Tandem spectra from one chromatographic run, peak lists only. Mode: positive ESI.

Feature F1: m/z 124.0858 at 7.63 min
1. 114.958: 4
2. 124.086: 100

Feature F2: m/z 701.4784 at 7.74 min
1. 139.080: 1
2. 239.160: 1
3. 265.155: 1
4. 309.286: 1
5. 311.286: 1
6. 419.236: 1
7. 491.243: 1
8. 585.424: 1
9. 603.441: 1
10. 604.444: 1
11. 625.485: 1
12. 698.538: 1
13. 699.473: 1
14. 701.479: 100

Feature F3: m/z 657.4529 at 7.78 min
1. 261.182: 2
2. 283.165: 2
3. 286.136: 2
4. 302.110: 2
5. 329.152: 2
6. 339.285: 2
7. 341.154: 3
8. 351.211: 2
9. 355.187: 2
10. 383.313: 3
11. 617.442: 2
12. 654.501: 2
13. 655.442: 3
14. 657.457: 100

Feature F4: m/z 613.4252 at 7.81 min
1. 101.074: 5
2. 147.117: 5
3. 209.135: 7
4. 217.187: 7
5. 228.160: 5
6. 229.160: 5
7. 307.215: 5
8. 308.153: 5
9. 317.179: 6
10. 325.294: 5
11. 415.241: 7
12. 610.415: 5
13. 611.387: 8
14. 613.423: 100

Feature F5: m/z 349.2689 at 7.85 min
1. 179.103: 8
2. 183.052: 2
3. 191.061: 5
4. 220.197: 2
5. 239.107: 2
6. 257.125: 3
7. 273.104: 3
8. 307.257: 5
9. 311.063: 3
10. 328.233: 3
11. 333.150: 3
12. 347.254: 13
13. 349.266: 100

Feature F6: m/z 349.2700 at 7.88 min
1. 109.103: 6
2. 124.078: 5
3. 188.997: 6
4. 189.088: 6
5. 207.073: 6
6. 217.117: 4
7. 227.125: 5
8. 239.146: 5
9. 265.188: 2
10. 289.179: 3
11. 333.201: 4
12. 347.139: 4
13. 347.250: 26
14. 349.267: 100

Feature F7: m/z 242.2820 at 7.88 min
1. 85.097: 7
2. 153.125: 7
3. 177.163: 6
4. 242.281: 100

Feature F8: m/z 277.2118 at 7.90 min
1. 97.061: 21
2. 149.018: 17
3. 151.111: 14
4. 153.081: 12
5. 177.165: 26
6. 191.080: 4
7. 217.152: 11
8. 237.102: 15
9. 247.998: 11
10. 259.115: 14
11. 277.210: 100

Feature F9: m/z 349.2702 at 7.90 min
1. 125.093: 5
2. 162.009: 5
3. 173.088: 6
4. 179.187: 8
5. 211.201: 7
6. 236.129: 4
7. 276.761: 3
8. 278.048: 3
9. 311.239: 5
10. 313.220: 5
11. 327.175: 4
12. 332.678: 2
13. 347.261: 7
14. 349.268: 100

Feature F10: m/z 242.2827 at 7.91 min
1. 97.100: 92
2. 109.100: 54
3. 129.094: 100
4. 215.095: 67
5. 215.130: 64

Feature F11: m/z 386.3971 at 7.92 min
1. 97.104: 7
2. 109.102: 7
3. 123.116: 5
4. 238.114: 5
5. 240.260: 5
6. 293.274: 5
7. 306.068: 5
8. 324.358: 6
9. 325.348: 5
10. 338.378: 9
11. 340.376: 4
12. 368.391: 45
13. 369.388: 12
14. 386.395: 100

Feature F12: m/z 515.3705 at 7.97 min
1. 123.077: 52
2. 166.092: 63
3. 176.118: 52
4. 187.146: 80
5. 190.161: 72
6. 191.179: 95
7. 205.150: 62
8. 233.150: 66
9. 337.242: 67
10. 371.251: 56
11. 395.329: 100
12. 437.337: 55
13. 455.347: 84
14. 513.359: 96

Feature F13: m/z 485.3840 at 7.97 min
1. 81.068: 7
2. 189.164: 9
3. 191.101: 7
4. 191.141: 8
5. 233.186: 8
6. 249.192: 9
7. 278.197: 7
8. 295.148: 8
9. 359.211: 7
10. 442.313: 8
11. 482.358: 9
12. 483.264: 11
13. 483.374: 13
14. 485.378: 100

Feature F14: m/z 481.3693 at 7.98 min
1. 111.077: 24
2. 136.114: 21
3. 191.140: 18
4. 224.056: 16
5. 227.128: 18
6. 242.217: 18
7. 307.241: 21
8. 321.170: 16
9. 397.323: 28
10. 399.332: 18
11. 462.426: 16
12. 463.415: 17
13. 479.346: 26
14. 481.363: 100

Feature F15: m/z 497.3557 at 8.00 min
1. 123.080: 9
2. 167.075: 9
3. 177.113: 8
4. 197.079: 12
5. 280.269: 12
6. 295.226: 8
7. 309.120: 9
8. 381.265: 14
9. 382.282: 14
10. 423.291: 10
11. 439.320: 18
12. 480.434: 26
13. 495.338: 30
14. 497.361: 100

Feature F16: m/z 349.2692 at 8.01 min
1. 109.099: 9
2. 164.065: 9
3. 171.100: 11
4. 181.081: 8
5. 202.124: 9
6. 273.250: 12
7. 279.225: 6
8. 291.155: 9
9. 306.096: 12
10. 310.277: 7
11. 326.160: 6
12. 349.265: 100

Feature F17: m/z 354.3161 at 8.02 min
1. 101.042: 17
2. 101.095: 20
3. 135.082: 14
4. 147.142: 18
5. 179.135: 16
6. 191.146: 14
7. 194.127: 14
8. 230.132: 15
9. 231.137: 14
10. 260.239: 14
11. 313.299: 34
12. 331.303: 100
13. 332.301: 31
14. 349.310: 34

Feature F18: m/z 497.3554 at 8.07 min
1. 97.058: 17
2. 201.127: 18
3. 254.173: 18
4. 277.291: 17
5. 317.201: 16
6. 381.289: 18
7. 383.276: 18
8. 419.361: 48
9. 438.458: 14
10. 439.321: 18
11. 440.316: 21
12. 453.327: 23
13. 495.342: 33
14. 497.358: 100

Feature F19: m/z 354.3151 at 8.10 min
1. 95.014: 36
2. 95.088: 78
3. 99.062: 40
4. 141.126: 34
5. 151.147: 49
6. 157.120: 32
7. 173.967: 35
8. 201.168: 35
9. 223.207: 30
10. 278.286: 36
11. 279.263: 51
12. 308.266: 60
13. 331.302: 100
14. 339.332: 34

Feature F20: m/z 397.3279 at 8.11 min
1. 83.081: 8
2. 121.103: 8
3. 126.099: 17
4. 143.110: 17
5. 160.989: 10
6. 199.065: 9
7. 219.206: 10
8. 256.243: 10
9. 281.161: 10
10. 339.249: 11
11. 379.321: 43
12. 380.323: 9
13. 395.304: 10
14. 397.323: 100

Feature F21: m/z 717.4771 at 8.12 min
1. 121.061: 6
2. 135.120: 5
3. 165.080: 5
4. 210.113: 5
5. 278.182: 6
6. 311.308: 6
7. 323.289: 5
8. 401.228: 6
9. 543.297: 5
10. 549.353: 6
11. 683.531: 6
12. 715.481: 8
13. 715.542: 6
14. 717.479: 100

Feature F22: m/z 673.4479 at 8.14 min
1. 137.131: 15
2. 203.192: 15
3. 225.264: 14
4. 241.097: 15
5. 261.172: 17
6. 306.220: 17
7. 309.277: 16
8. 351.180: 15
9. 379.335: 17
10. 440.378: 15
11. 583.352: 17
12. 616.445: 38
13. 671.477: 41
14. 673.455: 100

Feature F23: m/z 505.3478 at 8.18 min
1. 97.063: 7
2. 111.085: 6
3. 123.116: 3
4. 183.098: 3
5. 262.257: 3
6. 263.230: 4
7. 268.207: 3
8. 423.289: 3
9. 433.279: 4
10. 446.327: 3
11. 457.274: 3
12. 488.453: 3
13. 503.319: 5
14. 505.350: 100

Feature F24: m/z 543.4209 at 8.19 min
1. 124.122: 10
2. 125.092: 8
3. 149.064: 11
4. 221.116: 7
5. 235.204: 10
6. 260.068: 9
7. 267.160: 9
8. 284.213: 9
9. 299.205: 9
10. 317.207: 9
11. 463.407: 32
12. 524.294: 8
13. 541.379: 9
14. 543.423: 100

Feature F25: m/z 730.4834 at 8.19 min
1. 191.132: 27
2. 203.134: 32
3. 232.123: 29
4. 257.171: 35
5. 281.247: 32
6. 363.201: 30
7. 398.306: 38
8. 422.223: 24
9. 441.329: 25
10. 551.317: 25
11. 727.455: 39
12. 728.495: 38
13. 728.576: 50
14. 730.479: 100

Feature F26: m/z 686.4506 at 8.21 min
1. 117.090: 5
2. 175.129: 6
3. 177.108: 4
4. 233.169: 3
5. 251.195: 3
6. 279.191: 3
7. 290.153: 3
8. 419.218: 3
9. 421.243: 3
10. 676.961: 3
11. 683.972: 7
12. 684.471: 14
13. 684.550: 5
14. 686.448: 100

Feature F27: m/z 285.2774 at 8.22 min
1. 89.057: 9
2. 97.063: 18
3. 100.081: 11
4. 111.077: 12
5. 135.110: 11
6. 163.151: 8
7. 225.142: 8
8. 225.178: 5
9. 266.173: 8
10. 268.310: 13
11. 283.280: 9
12. 283.335: 4
13. 285.275: 100

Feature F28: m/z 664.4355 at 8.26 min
1. 76.076: 23
2. 105.066: 20
3. 133.083: 23
4. 151.080: 21
5. 204.168: 21
6. 209.116: 22
7. 271.263: 35
8. 322.197: 20
9. 449.312: 21
10. 588.454: 27
11. 631.951: 20
12. 661.466: 27
13. 662.461: 100
14. 664.445: 49

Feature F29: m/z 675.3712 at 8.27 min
1. 117.090: 3
2. 175.127: 6
3. 207.094: 2
4. 233.175: 4
5. 239.102: 3
6. 275.136: 2
7. 371.239: 3
8. 419.299: 3
9. 555.422: 7
10. 556.431: 4
11. 595.408: 3
12. 596.440: 2
13. 673.452: 6
14. 675.376: 100

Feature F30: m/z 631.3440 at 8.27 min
1. 97.097: 48
2. 167.111: 53
3. 177.114: 55
4. 221.086: 82
5. 273.259: 64
6. 299.065: 58
7. 355.067: 100
8. 357.070: 70
9. 371.100: 70
10. 373.088: 72
11. 511.405: 49
12. 513.357: 49
13. 552.450: 47
14. 629.401: 59

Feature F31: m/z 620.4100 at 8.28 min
1. 131.107: 5
2. 133.084: 8
3. 193.133: 6
4. 246.923: 7
5. 309.957: 7
6. 341.344: 7
7. 377.214: 5
8. 393.961: 6
9. 478.003: 6
10. 540.014: 8
11. 617.446: 12
12. 617.935: 18
13. 618.445: 12
14. 620.409: 100

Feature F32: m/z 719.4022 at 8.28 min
1. 101.069: 2
2. 230.148: 3
3. 238.114: 2
4. 249.110: 2
5. 263.092: 3
6. 267.113: 3
7. 307.174: 3
8. 367.262: 3
9. 419.238: 2
10. 477.302: 3
11. 599.445: 10
12. 716.465: 3
13. 717.497: 5
14. 719.399: 100

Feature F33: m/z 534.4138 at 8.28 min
1. 119.078: 22
2. 125.059: 18
3. 166.160: 28
4. 275.213: 22
5. 282.279: 45
6. 286.197: 26
7. 293.183: 28
8. 295.123: 22
9. 307.153: 21
10. 387.014: 21
11. 489.408: 22
12. 531.361: 45
13. 532.423: 35
14. 534.415: 100

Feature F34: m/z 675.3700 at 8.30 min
1. 117.088: 4
2. 175.136: 5
3. 177.084: 2
4. 277.174: 3
5. 293.140: 2
6. 394.252: 2
7. 441.369: 3
8. 464.352: 2
9. 508.375: 2
10. 555.420: 13
11. 595.439: 3
12. 673.453: 7
13. 673.501: 6
14. 675.371: 100

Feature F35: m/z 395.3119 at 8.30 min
1. 95.087: 19
2. 101.063: 9
3. 125.129: 15
4. 147.114: 8
5. 181.086: 7
6. 277.188: 7
7. 333.190: 6
8. 347.285: 7
9. 357.297: 8
10. 377.227: 12
11. 378.390: 4
12. 378.993: 4
13. 393.233: 8
14. 395.314: 100

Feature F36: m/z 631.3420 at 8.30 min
1. 141.075: 16
2. 165.052: 16
3. 174.107: 16
4. 222.121: 15
5. 239.079: 16
6. 253.141: 15
7. 431.315: 16
8. 443.258: 18
9. 443.346: 17
10. 551.442: 35
11. 552.471: 25
12. 629.330: 14
13. 629.392: 18
14. 631.351: 100

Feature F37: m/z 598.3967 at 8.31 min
1. 187.102: 6
2. 217.190: 6
3. 227.126: 6
4. 323.257: 5
5. 325.183: 6
6. 335.179: 7
7. 378.222: 6
8. 525.276: 7
9. 546.444: 6
10. 564.429: 8
11. 565.879: 7
12. 579.400: 6
13. 595.914: 16
14. 598.389: 100

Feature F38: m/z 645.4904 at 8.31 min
1. 121.063: 6
2. 175.129: 8
3. 211.134: 8
4. 239.182: 8
5. 284.916: 10
6. 315.189: 6
7. 343.196: 6
8. 347.218: 10
9. 399.292: 7
10. 471.306: 8
11. 569.475: 8
12. 642.479: 15
13. 643.423: 10
14. 645.486: 100

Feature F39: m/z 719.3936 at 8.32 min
1. 125.064: 3
2. 175.134: 2
3. 186.076: 2
4. 293.106: 3
5. 327.140: 2
6. 341.158: 3
7. 507.357: 3
8. 599.448: 10
9. 600.453: 3
10. 639.505: 4
11. 716.475: 4
12. 716.532: 3
13. 717.492: 3
14. 719.394: 100

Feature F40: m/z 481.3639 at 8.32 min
1. 95.044: 17
2. 127.109: 19
3. 137.060: 14
4. 153.087: 14
5. 172.088: 15
6. 187.154: 11
7. 198.111: 12
8. 245.226: 14
9. 276.171: 10
10. 387.334: 13
11. 439.317: 10
12. 479.244: 10
13. 479.332: 9
14. 481.360: 100

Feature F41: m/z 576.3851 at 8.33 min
1. 95.049: 20
2. 105.064: 17
3. 108.052: 18
4. 200.165: 21
5. 329.298: 18
6. 331.168: 29
7. 439.248: 24
8. 447.302: 21
9. 501.410: 16
10. 521.303: 20
11. 529.356: 16
12. 573.428: 58
13. 574.425: 50
14. 576.381: 100

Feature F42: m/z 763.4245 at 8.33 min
1. 149.134: 3
2. 191.169: 3
3. 249.146: 3
4. 307.142: 3
5. 435.327: 4
6. 436.330: 3
7. 576.381: 3
8. 643.470: 14
9. 644.479: 5
10. 662.483: 3
11. 683.517: 4
12. 760.548: 3
13. 761.545: 4
14. 763.417: 100

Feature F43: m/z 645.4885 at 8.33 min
1. 124.093: 8
2. 165.049: 9
3. 173.100: 8
4. 195.098: 10
5. 220.068: 11
6. 237.109: 9
7. 259.071: 11
8. 289.245: 9
9. 298.207: 9
10. 299.152: 10
11. 397.227: 11
12. 568.475: 10
13. 643.471: 15
14. 645.487: 100

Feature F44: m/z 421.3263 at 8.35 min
1. 137.056: 6
2. 163.070: 6
3. 163.110: 8
4. 164.111: 8
5. 165.050: 5
6. 177.122: 6
7. 193.154: 5
8. 253.198: 5
9. 255.223: 9
10. 359.289: 6
11. 384.348: 8
12. 405.324: 8
13. 419.278: 13
14. 421.330: 100

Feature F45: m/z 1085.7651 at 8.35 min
1. 123.079: 4
2. 175.134: 8
3. 178.169: 5
4. 198.072: 3
5. 212.138: 4
6. 270.171: 3
7. 303.217: 3
8. 313.124: 3
9. 385.295: 4
10. 452.349: 3
11. 625.410: 4
12. 675.367: 6
13. 1083.671: 5
14. 1085.752: 100

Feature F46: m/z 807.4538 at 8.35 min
1. 95.082: 3
2. 222.232: 3
3. 271.152: 5
4. 308.200: 5
5. 337.103: 5
6. 411.153: 4
7. 483.376: 4
8. 643.477: 4
9. 687.501: 11
10. 688.510: 4
11. 727.552: 4
12. 804.560: 8
13. 805.546: 7
14. 807.449: 100

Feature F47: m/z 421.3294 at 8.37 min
1. 95.083: 5
2. 99.048: 7
3. 101.073: 8
4. 158.101: 5
5. 225.115: 6
6. 241.210: 8
7. 245.140: 7
8. 265.194: 6
9. 297.168: 6
10. 339.286: 6
11. 363.186: 7
12. 363.350: 6
13. 419.079: 6
14. 421.325: 100

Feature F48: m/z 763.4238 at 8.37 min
1. 205.155: 2
2. 234.107: 2
3. 291.224: 2
4. 354.327: 2
5. 358.202: 2
6. 387.220: 2
7. 410.289: 2
8. 491.364: 1
9. 643.477: 7
10. 644.475: 4
11. 662.516: 2
12. 740.516: 1
13. 761.533: 5
14. 763.425: 100

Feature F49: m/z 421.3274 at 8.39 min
1. 179.089: 6
2. 191.178: 4
3. 247.205: 5
4. 255.227: 4
5. 275.169: 5
6. 291.264: 5
7. 293.297: 7
8. 357.244: 4
9. 376.187: 4
10. 419.247: 5
11. 419.288: 7
12. 419.368: 4
13. 419.409: 4
14. 421.328: 100

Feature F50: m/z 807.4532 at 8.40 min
1. 139.069: 4
2. 173.126: 3
3. 258.158: 3
4. 365.125: 5
5. 406.257: 4
6. 413.372: 4
7. 687.497: 7
8. 688.512: 6
9. 703.500: 3
10. 804.537: 4
11. 805.451: 3
12. 805.530: 5
13. 805.562: 6
14. 807.455: 100

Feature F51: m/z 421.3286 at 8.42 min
1. 95.084: 14
2. 129.106: 10
3. 201.171: 13
4. 203.175: 20
5. 215.141: 10
6. 219.177: 11
7. 231.213: 14
8. 232.106: 10
9. 251.125: 9
10. 294.254: 10
11. 342.298: 9
12. 403.361: 10
13. 419.235: 9
14. 421.328: 100

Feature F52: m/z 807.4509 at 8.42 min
1. 107.087: 6
2. 233.116: 6
3. 287.155: 5
4. 290.174: 5
5. 295.227: 5
6. 334.191: 5
7. 339.153: 5
8. 343.178: 5
9. 415.217: 4
10. 604.564: 5
11. 687.496: 13
12. 805.499: 6
13. 805.574: 6
14. 807.450: 100

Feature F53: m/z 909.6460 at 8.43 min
1. 90.092: 1
2. 106.079: 2
3. 135.099: 1
4. 245.225: 1
5. 246.165: 2
6. 291.154: 2
7. 307.226: 1
8. 315.191: 2
9. 437.218: 1
10. 463.349: 1
11. 598.429: 1
12. 905.642: 2
13. 905.700: 4
14. 909.656: 100

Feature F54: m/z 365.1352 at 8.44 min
1. 197.220: 1
2. 216.163: 3
3. 265.178: 4
4. 303.148: 5
5. 305.168: 2
6. 322.088: 4
7. 331.143: 4
8. 360.868: 3
9. 363.181: 17
10. 363.281: 5
11. 365.133: 100

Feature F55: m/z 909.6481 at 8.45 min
1. 95.046: 3
2. 109.102: 4
3. 117.096: 3
4. 123.080: 4
5. 173.120: 3
6. 208.114: 4
7. 460.287: 4
8. 489.346: 3
9. 543.318: 3
10. 578.479: 3
11. 905.629: 3
12. 905.675: 5
13. 906.618: 4
14. 909.646: 100

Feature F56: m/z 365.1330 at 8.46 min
1. 115.071: 6
2. 181.007: 8
3. 183.085: 7
4. 193.044: 7
5. 233.080: 8
6. 234.162: 12
7. 263.157: 8
8. 279.083: 9
9. 306.173: 6
10. 317.098: 6
11. 317.243: 8
12. 323.151: 6
13. 363.297: 5
14. 365.133: 100

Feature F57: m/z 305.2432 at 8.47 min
1. 95.044: 19
2. 143.085: 17
3. 149.097: 28
4. 173.109: 16
5. 207.204: 24
6. 303.194: 10
7. 303.225: 24
8. 303.295: 11
9. 305.241: 100

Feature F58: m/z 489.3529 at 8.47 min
1. 123.078: 10
2. 123.116: 12
3. 153.049: 12
4. 189.135: 13
5. 191.174: 11
6. 193.123: 9
7. 233.114: 31
8. 233.187: 9
9. 234.122: 9
10. 327.284: 9
11. 361.217: 14
12. 431.371: 14
13. 487.319: 14
14. 489.348: 100

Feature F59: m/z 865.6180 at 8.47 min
1. 111.041: 2
2. 115.073: 3
3. 233.180: 2
4. 272.129: 2
5. 309.087: 3
6. 318.222: 2
7. 398.146: 3
8. 441.212: 2
9. 475.362: 3
10. 548.454: 2
11. 681.471: 2
12. 861.679: 3
13. 863.571: 5
14. 865.621: 100

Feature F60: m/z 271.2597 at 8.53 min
1. 90.052: 15
2. 174.158: 12
3. 211.092: 13
4. 223.196: 8
5. 229.211: 8
6. 243.232: 64
7. 244.240: 24
8. 253.132: 13
9. 261.241: 5
10. 271.263: 100

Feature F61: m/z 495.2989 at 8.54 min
1. 127.113: 31
2. 165.085: 25
3. 165.125: 39
4. 215.138: 30
5. 236.133: 45
6. 249.150: 27
7. 251.097: 46
8. 255.227: 25
9. 307.147: 30
10. 399.296: 27
11. 433.340: 27
12. 492.378: 33
13. 493.334: 36
14. 495.294: 100

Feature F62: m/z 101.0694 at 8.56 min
1. 100.072: 12
2. 101.070: 100

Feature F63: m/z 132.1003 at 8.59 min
1. 86.086: 12
2. 86.100: 12
3. 121.970: 14
4. 132.100: 100

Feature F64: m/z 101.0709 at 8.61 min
1. 98.006: 25
2. 101.070: 100

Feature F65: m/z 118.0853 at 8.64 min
1. 118.083: 100
2. 118.122: 16
3. 118.164: 3

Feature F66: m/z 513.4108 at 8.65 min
1. 175.150: 4
2. 179.103: 4
3. 187.143: 5
4. 189.125: 5
5. 191.118: 4
6. 197.082: 5
7. 209.114: 7
8. 267.154: 4
9. 321.144: 4
10. 370.326: 5
11. 416.806: 4
12. 493.399: 4
13. 511.259: 5
14. 513.405: 100

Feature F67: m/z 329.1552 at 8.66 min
1. 87.042: 14
2. 95.084: 15
3. 137.053: 8
4. 165.047: 26
5. 197.078: 17
6. 207.120: 9
7. 245.201: 11
8. 254.142: 9
9. 255.109: 22
10. 265.200: 8
11. 270.176: 9
12. 277.179: 10
13. 295.123: 10
14. 329.155: 100

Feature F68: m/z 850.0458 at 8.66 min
1. 117.087: 7
2. 129.072: 7
3. 213.151: 6
4. 271.946: 6
5. 299.173: 6
6. 341.159: 8
7. 397.178: 7
8. 534.378: 7
9. 675.987: 6
10. 808.002: 100
11. 809.009: 20
12. 833.537: 6
13. 847.547: 9
14. 850.044: 35

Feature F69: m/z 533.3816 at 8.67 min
1. 127.115: 8
2. 132.103: 6
3. 136.117: 8
4. 262.256: 12
5. 280.260: 6
6. 291.169: 9
7. 296.254: 7
8. 345.207: 10
9. 365.154: 7
10. 373.209: 7
11. 377.227: 7
12. 531.365: 9
13. 531.430: 10
14. 533.379: 100

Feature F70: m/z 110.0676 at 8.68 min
1. 109.100: 17
2. 110.068: 100

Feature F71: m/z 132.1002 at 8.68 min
1. 86.092: 33
2. 121.965: 23
3. 132.100: 100

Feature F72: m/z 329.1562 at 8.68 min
1. 109.100: 17
2. 139.149: 23
3. 155.030: 15
4. 164.112: 13
5. 183.058: 14
6. 251.080: 13
7. 263.236: 14
8. 286.270: 18
9. 327.172: 12
10. 327.196: 13
11. 327.246: 22
12. 327.278: 17
13. 327.342: 22
14. 329.158: 100

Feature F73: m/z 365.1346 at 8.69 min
1. 97.099: 9
2. 111.119: 5
3. 125.023: 8
4. 135.113: 6
5. 175.140: 6
6. 194.117: 6
7. 233.116: 6
8. 233.149: 6
9. 287.036: 6
10. 293.142: 6
11. 309.172: 6
12. 321.310: 22
13. 363.179: 7
14. 365.137: 100

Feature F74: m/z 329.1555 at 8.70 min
1. 85.063: 15
2. 131.975: 12
3. 141.089: 10
4. 195.105: 11
5. 255.115: 18
6. 271.121: 11
7. 281.248: 8
8. 283.153: 8
9. 289.115: 10
10. 310.200: 11
11. 327.168: 15
12. 327.244: 16
13. 327.353: 10
14. 329.160: 100

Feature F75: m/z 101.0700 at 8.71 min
1. 99.655: 5
2. 100.072: 23
3. 100.114: 17
4. 101.069: 100

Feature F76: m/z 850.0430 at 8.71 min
1. 175.132: 12
2. 185.131: 8
3. 228.907: 13
4. 266.946: 8
5. 341.136: 8
6. 365.137: 9
7. 371.108: 11
8. 451.949: 8
9. 523.381: 9
10. 808.000: 100
11. 809.001: 13
12. 846.626: 9
13. 847.542: 10
14. 850.042: 40

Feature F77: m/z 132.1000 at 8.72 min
1. 86.092: 11
2. 121.965: 15
3. 132.100: 100

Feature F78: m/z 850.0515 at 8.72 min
1. 233.174: 8
2. 239.122: 8
3. 271.107: 8
4. 309.221: 8
5. 371.092: 8
6. 431.941: 9
7. 437.212: 9
8. 439.984: 8
9. 451.946: 9
10. 543.989: 10
11. 675.987: 22
12. 807.998: 100
13. 808.998: 25
14. 847.596: 8

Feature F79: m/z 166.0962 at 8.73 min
1. 138.063: 20
2. 166.098: 100

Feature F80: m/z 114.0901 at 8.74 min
1. 97.064: 19
2. 114.091: 100

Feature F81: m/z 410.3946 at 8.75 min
1. 99.117: 13
2. 101.056: 16
3. 152.082: 16
4. 157.082: 15
5. 167.136: 16
6. 175.114: 15
7. 202.158: 14
8. 233.105: 15
9. 267.161: 17
10. 351.118: 16
11. 365.258: 18
12. 377.270: 13
13. 408.335: 15
14. 410.398: 100

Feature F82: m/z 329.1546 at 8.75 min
1. 123.038: 10
2. 149.091: 11
3. 181.086: 12
4. 208.125: 11
5. 257.144: 7
6. 269.137: 17
7. 270.285: 12
8. 271.223: 18
9. 284.157: 11
10. 301.272: 17
11. 327.141: 11
12. 327.309: 13
13. 329.159: 100

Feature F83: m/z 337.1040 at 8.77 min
1. 95.050: 5
2. 97.066: 3
3. 109.096: 4
4. 125.056: 5
5. 127.142: 3
6. 179.110: 5
7. 237.052: 3
8. 248.200: 3
9. 278.106: 3
10. 303.195: 3
11. 334.954: 3
12. 335.177: 6
13. 335.214: 5
14. 337.103: 100

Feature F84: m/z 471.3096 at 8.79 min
1. 189.127: 7
2. 211.072: 7
3. 258.102: 10
4. 288.301: 10
5. 370.241: 8
6. 385.202: 8
7. 401.345: 9
8. 411.352: 14
9. 417.283: 7
10. 451.387: 7
11. 453.301: 8
12. 469.208: 9
13. 469.368: 10
14. 471.315: 100

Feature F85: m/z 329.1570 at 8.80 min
1. 162.098: 11
2. 171.011: 9
3. 179.105: 14
4. 180.815: 7
5. 193.120: 15
6. 253.097: 14
7. 253.862: 13
8. 271.137: 15
9. 307.222: 16
10. 310.313: 12
11. 327.141: 24
12. 327.182: 21
13. 329.159: 100

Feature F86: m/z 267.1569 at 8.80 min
1. 202.158: 12
2. 226.083: 9
3. 238.247: 10
4. 249.135: 7
5. 265.174: 12
6. 267.154: 100

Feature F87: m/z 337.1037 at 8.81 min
1. 97.063: 5
2. 121.098: 3
3. 169.090: 3
4. 213.050: 3
5. 247.099: 3
6. 282.280: 3
7. 285.261: 3
8. 293.176: 3
9. 321.313: 4
10. 335.141: 3
11. 335.181: 6
12. 335.220: 8
13. 335.296: 3
14. 337.103: 100

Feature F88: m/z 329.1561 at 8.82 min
1. 86.072: 6
2. 138.087: 5
3. 169.082: 6
4. 181.084: 7
5. 194.090: 8
6. 217.135: 5
7. 249.187: 7
8. 258.247: 8
9. 283.191: 5
10. 285.288: 13
11. 286.275: 13
12. 294.206: 8
13. 327.143: 10
14. 329.158: 100

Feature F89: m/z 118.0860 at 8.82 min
1. 117.071: 11
2. 118.085: 100
3. 118.119: 13

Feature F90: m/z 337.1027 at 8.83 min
1. 93.067: 3
2. 125.101: 3
3. 157.088: 3
4. 179.103: 3
5. 192.177: 3
6. 219.135: 3
7. 222.112: 3
8. 237.110: 3
9. 251.092: 3
10. 276.167: 3
11. 279.124: 6
12. 335.192: 5
13. 335.217: 4
14. 337.102: 100

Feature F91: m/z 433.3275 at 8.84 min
1. 97.063: 19
2. 174.133: 12
3. 185.149: 14
4. 197.028: 11
5. 239.148: 16
6. 248.989: 14
7. 278.222: 16
8. 295.141: 17
9. 302.998: 13
10. 329.316: 12
11. 374.187: 11
12. 415.240: 15
13. 431.254: 20
14. 433.329: 100

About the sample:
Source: Homo sapiens
Acquired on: maXis
Study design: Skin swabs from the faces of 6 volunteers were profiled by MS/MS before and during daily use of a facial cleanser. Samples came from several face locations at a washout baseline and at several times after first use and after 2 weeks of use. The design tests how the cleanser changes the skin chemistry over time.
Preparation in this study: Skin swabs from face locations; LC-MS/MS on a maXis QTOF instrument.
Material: facial skin swab
Time: day 1, 0 hours after first use
Treatment: Colgate facial cleanser
Project: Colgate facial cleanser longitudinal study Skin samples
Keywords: Facial cleanser, skin, temporal
